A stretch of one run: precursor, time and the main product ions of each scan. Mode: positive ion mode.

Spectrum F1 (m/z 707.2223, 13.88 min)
154.991 3
240.921 3
259.070 7
277.263 7
326.907 2
345.192 24
346.215 1
363.180 24
364.252 2
412.825 2
431.247 42
432.219 4
449.166 25
450.293 2
498.943 3
517.237 34
518.336 5
535.151 8
585.120 3
603.137 41
604.299 7
621.224 100
622.221 12
670.944 1
687.753 1
689.225 67
690.217 11

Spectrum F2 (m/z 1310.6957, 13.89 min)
326.936 66
345.140 21
412.840 68
414.025 13
431.203 33
498.261 14
498.961 73
499.939 21
517.210 32
518.212 8
583.993 12
584.958 87
586.047 24
603.275 31
604.330 9
670.370 15
671.052 100
672.065 29
689.178 28
690.281 10
756.370 11
757.037 93
758.135 29
775.186 18
776.155 11
842.057 9
842.964 69
844.053 27
861.183 15
929.116 52
930.119 12
947.290 8
1015.109 31
1016.179 12
1101.151 11
1102.092 9

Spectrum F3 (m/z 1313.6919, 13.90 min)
327.050 2
412.843 2
498.881 3
500.111 3
519.142 2
539.372 2
586.047 3
587.029 3
625.324 2
671.940 4
673.052 3
673.997 3
711.465 7
712.389 2
759.250 4
797.535 10
798.497 5
844.922 3
883.548 10
884.623 4
932.044 3
969.605 10
970.643 4
1017.875 2
1055.535 8
1056.559 6
1104.030 2
1141.572 6
1142.570 5
1143.656 2
1227.132 2
1227.767 11
1228.677 6
1229.502 2
1275.064 2
1313.686 100

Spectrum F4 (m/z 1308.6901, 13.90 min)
326.908 71
345.295 18
412.271 12
412.995 60
431.231 35
498.252 14
499.037 75
500.078 16
517.227 28
518.261 6
584.358 25
585.199 97
603.177 35
604.259 7
670.346 18
671.021 100
672.014 26
689.232 28
690.287 11
756.167 12
757.035 94
758.083 16
775.286 18
843.010 67
844.148 17
861.269 13
928.155 5
929.135 39
930.137 12
947.235 12
1015.089 23
1016.143 7
1033.179 7
1101.083 18
1102.073 5
1205.449 6

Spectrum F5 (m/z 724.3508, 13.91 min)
345.283 4
363.174 7
431.162 7
432.249 2
449.180 6
517.165 5
518.257 1
535.294 1
603.279 6
604.305 2
621.260 16
622.284 3
689.346 10
690.370 4
704.854 1
705.810 2
707.256 100
708.286 27

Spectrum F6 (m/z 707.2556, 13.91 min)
191.130 1
241.247 2
259.185 7
277.156 7
326.669 2
345.122 26
346.126 2
363.202 26
364.173 2
413.085 1
431.229 46
432.330 3
449.310 26
450.326 2
517.272 36
518.341 5
535.299 8
585.097 3
603.259 36
604.352 6
621.156 100
622.244 16
670.907 2
687.836 1
689.152 73
690.287 11
704.806 1

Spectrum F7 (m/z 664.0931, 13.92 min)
155.061 47
156.169 5
241.030 14
241.993 3
259.046 4
277.272 2
294.166 5
326.860 13
327.944 2
345.247 3
369.333 2
380.111 6
412.963 2
431.298 2
466.243 6
499.137 2
516.099 2
517.348 2
551.497 22
552.431 9
559.563 9
569.110 4
585.140 2
602.682 10
603.541 3
607.496 100
608.509 37
611.763 9
612.435 8
627.581 2
638.402 2
644.633 3
645.604 6
646.418 7
651.418 2
661.673 2

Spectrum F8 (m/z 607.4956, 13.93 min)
495.415 14
496.528 5
551.489 100
552.542 26

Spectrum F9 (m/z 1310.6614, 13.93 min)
326.679 34
345.153 23
412.331 12
413.064 48
414.109 10
431.112 31
498.955 72
499.967 19
517.176 30
518.267 7
583.811 6
584.905 100
585.988 22
603.196 27
604.303 7
670.309 11
670.997 86
671.939 33
689.272 34
756.528 20
757.166 64
758.197 21
775.267 24
776.322 6
843.025 74
844.145 24
845.111 8
861.195 14
929.019 38
930.166 16
947.272 7
1014.623 16
1015.223 10
1016.011 8
1100.702 11
1101.599 14

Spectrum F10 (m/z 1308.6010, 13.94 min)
326.864 65
345.241 13
412.883 68
414.222 5
431.159 33
432.307 7
498.858 91
500.098 11
517.072 26
518.118 8
584.460 24
585.078 98
586.138 14
603.220 31
604.164 7
670.920 100
671.952 17
689.261 29
756.104 7
757.008 86
757.962 19
775.404 21
843.000 73
844.075 11
861.214 14
862.427 5
929.186 28
930.116 7
947.446 9
1015.003 24
1016.144 9
1033.322 6
1100.911 9
1187.059 5
1188.295 5
1205.386 5

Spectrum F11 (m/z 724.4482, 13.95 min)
340.363 2
345.188 3
363.203 5
368.400 5
431.280 7
432.253 1
449.269 6
517.270 6
518.281 1
535.255 1
603.321 7
604.392 2
621.112 15
622.300 4
689.281 10
690.256 3
707.228 100
708.272 28

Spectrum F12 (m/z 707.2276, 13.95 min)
155.076 3
191.162 2
241.031 3
259.160 8
277.182 9
327.042 2
345.192 26
346.288 2
363.110 28
364.247 3
412.831 2
431.131 49
432.185 5
449.216 30
450.333 3
498.795 1
517.250 40
518.316 5
535.218 11
536.384 1
584.904 3
603.246 40
604.326 8
621.243 100
622.337 13
670.603 1
671.506 1
689.225 78
690.383 17

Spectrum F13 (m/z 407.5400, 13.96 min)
360.336 100
361.417 27
389.454 1

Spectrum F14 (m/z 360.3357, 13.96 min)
149.315 26
231.211 100
343.691 48
345.514 17

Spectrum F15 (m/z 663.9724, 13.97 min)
155.099 34
156.098 3
240.262 2
241.013 12
242.013 2
259.202 3
294.271 2
327.065 8
328.069 3
345.290 2
351.325 2
362.792 2
380.293 4
449.268 2
466.310 4
498.775 2
516.504 3
551.435 23
552.317 9
559.651 4
560.562 2
584.665 1
602.552 5
603.493 2
607.438 100
608.439 45
611.966 12
613.028 2
627.386 1
644.951 4
645.763 7
646.637 5
647.575 1
650.708 2
651.700 2
661.540 2

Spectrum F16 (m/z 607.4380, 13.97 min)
495.411 15
496.390 5
551.381 100
552.484 41

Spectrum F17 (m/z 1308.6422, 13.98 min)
326.217 12
326.902 52
345.257 19
412.819 49
431.180 24
497.890 5
498.853 61
499.881 14
517.130 29
518.300 6
584.375 9
585.017 70
586.171 15
603.155 27
604.275 10
670.956 100
672.161 19
689.209 23
690.362 5
756.237 14
756.999 71
758.103 19
775.188 17
776.267 7
842.080 11
843.157 58
844.159 13
861.310 12
928.914 43
929.932 9
947.242 6
1015.003 29
1016.391 5
1101.246 9
1102.304 6
1188.148 8

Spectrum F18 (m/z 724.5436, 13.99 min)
340.412 2
345.228 4
363.237 5
431.254 7
432.228 1
449.221 6
450.306 1
517.249 6
518.427 2
603.272 6
604.374 2
621.212 15
622.262 6
689.277 10
690.334 3
704.759 1
705.721 2
707.152 100
708.272 32

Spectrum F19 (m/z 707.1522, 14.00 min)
155.061 2
241.129 3
259.238 6
277.147 8
327.261 1
345.132 23
346.251 1
363.188 25
364.321 1
412.792 1
431.180 37
432.165 4
449.198 25
450.284 3
498.910 2
517.213 33
518.229 4
535.214 7
536.169 1
585.176 1
603.307 39
604.381 6
621.201 100
622.307 10
670.731 1
689.196 60
690.290 8

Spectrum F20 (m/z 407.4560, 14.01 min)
360.386 100
361.433 27
405.744 2

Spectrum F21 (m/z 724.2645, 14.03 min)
277.244 1
340.393 3
345.170 3
363.160 5
368.446 8
373.308 1
431.204 8
432.174 1
449.237 7
450.290 1
517.290 6
603.284 7
604.306 2
621.158 15
622.336 4
689.232 10
690.285 3
705.734 1
707.149 100
708.199 26

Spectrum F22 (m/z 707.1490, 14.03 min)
155.099 2
191.183 1
240.870 3
259.095 8
277.104 7
326.951 3
345.191 24
346.169 2
363.163 23
364.133 2
412.728 2
431.243 41
432.347 2
449.181 23
450.150 3
499.025 3
517.244 35
518.256 3
535.224 10
585.167 1
603.265 35
604.407 4
621.200 100
622.261 15
671.165 2
689.223 69
690.349 7

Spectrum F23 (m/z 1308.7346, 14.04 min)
325.990 6
326.874 58
345.320 30
412.067 12
412.893 63
431.216 38
498.946 60
500.066 18
517.150 24
584.959 100
586.067 15
603.167 30
670.435 24
671.042 78
672.165 24
689.173 18
756.325 15
757.020 71
757.957 27
775.267 16
776.360 6
842.972 55
843.992 19
861.336 15
928.593 12
929.245 26
930.005 8
947.329 7
1014.396 8
1015.210 13
1016.147 10
1033.175 8
1101.115 12
1101.997 6
1186.946 7
1306.165 9

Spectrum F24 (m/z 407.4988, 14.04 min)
360.410 100
362.405 3
389.330 1
391.411 1

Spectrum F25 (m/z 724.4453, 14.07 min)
340.346 4
345.278 4
363.161 6
368.422 9
373.456 1
431.225 7
432.353 1
449.261 6
517.279 6
518.373 2
535.304 1
603.279 6
604.343 2
621.189 17
622.194 5
689.176 9
690.269 5
704.643 1
705.737 1
707.244 100
708.334 27

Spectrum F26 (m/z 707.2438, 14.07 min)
155.121 2
240.749 3
259.271 6
277.032 9
327.081 1
345.263 29
346.321 2
363.150 33
364.182 4
413.130 2
431.176 42
432.312 5
449.265 23
450.230 4
498.988 3
517.164 36
518.278 2
535.298 10
585.001 2
603.276 37
604.396 9
621.211 100
622.269 14
633.552 1
670.845 2
689.280 63
690.336 9

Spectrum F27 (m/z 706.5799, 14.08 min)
155.066 100
240.896 41
242.024 12
259.256 11
277.244 7
326.894 40
338.383 5
345.291 22
363.022 19
380.322 11
406.480 7
412.814 8
431.279 28
449.277 10
466.350 14
517.075 24
535.221 7
552.235 15
559.391 7
585.019 10
602.904 38
603.707 6
604.351 7
621.236 25
638.345 7
645.088 9
645.791 11
654.675 25
655.370 16
671.205 24
686.550 13
687.550 16
688.742 28
689.408 49
690.387 11
704.774 20

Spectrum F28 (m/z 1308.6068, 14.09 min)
327.086 57
345.138 9
412.729 58
413.378 8
431.107 15
498.867 87
517.216 42
584.120 10
584.978 69
586.010 32
603.356 33
604.233 7
670.971 100
672.083 27
689.145 19
756.217 10
756.975 74
758.058 34
775.254 30
776.301 6
842.750 43
843.482 17
861.377 15
928.718 31
929.372 24
930.160 11
1014.661 8
1015.327 7
1101.058 11
1102.625 6
1119.448 6
1187.105 10
1248.053 10
1271.725 9
1288.846 6
1306.059 18

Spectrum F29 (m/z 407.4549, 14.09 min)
360.428 100
362.434 5
389.413 1

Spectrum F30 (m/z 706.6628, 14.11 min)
155.124 100
156.147 10
240.912 49
242.144 7
259.183 7
294.155 11
327.012 26
345.126 14
363.357 12
368.381 39
369.384 8
380.240 15
431.301 19
449.150 11
466.432 13
499.092 6
516.488 7
517.317 11
552.359 13
559.349 9
585.142 13
602.512 15
603.323 24
621.147 16
638.538 11
645.460 9
646.201 21
654.940 41
655.918 7
670.926 14
671.575 8
672.263 6
686.714 16
687.708 22
688.972 39
689.693 25

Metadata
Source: Natrarchaeobius chitinivorans
Acquired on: LTQ XL
Sample: setting: hypersaline lake isolate; material: archaeal biomass lipid extract
Title: Lipidome of archaea From Hypersaline Lakes2
